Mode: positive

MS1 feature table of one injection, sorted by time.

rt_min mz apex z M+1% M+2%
0.08 220.166 3.0e3 - - -
0.10 271.920 3.6e3 - - -
0.13 230.893 3.2e3 - - -
0.14 220.169 3.3e3 - - -
0.15 255.003 4.5e3 - - -
0.19 177.955 2.9e3 - - -
0.21 357.081 3.8e3 - - -
0.21 230.889 3.5e3 - - -
0.23 255.000 4.1e3 - - -
0.24 218.154 1.0e4 1 15 -
0.26 98.962 8.5e3 - - -
0.26 156.991 5.8e3 - - -
0.26 230.893 4.6e3 - - -
0.26 100.957 3.3e3 - - -
0.26 115.964 3.2e3 - - -
0.27 100.959 3.1e3 - - -
0.27 295.122 1.6e4 1 9 67
0.27 259.143 6.4e3 - - -
0.27 232.930 5.9e3 - - -
0.27 301.115 3.8e3 - - -
0.27 303.114 3.6e3 - - -
0.27 322.142 3.1e3 - - -
0.28 185.024 9.5e3 - - -
0.28 305.150 8.4e3 1 12 38
0.28 291.968 3.2e3 - - -
0.28 156.040 3.2e3 - - -
0.29 112.113 7.8e3 - - -
0.29 129.138 1.2e4 1 7 -
0.29 146.166 7.8e3 - - -
0.30 263.659 3.9e3 - - -
0.30 271.916 3.8e3 - - -
0.30 171.102 1.5e4 2 17 -
0.30 274.968 7.8e3 - - -
0.30 145.007 5.0e3 - - -
0.30 186.037 4.3e3 - - -
0.30 182.092 3.4e3 - - -
0.30 126.997 3.1e3 - - -
0.31 301.039 2.0e4 - - -
0.31 260.010 2.0e4 - - -
0.31 95.060 1.8e4 1 6 -
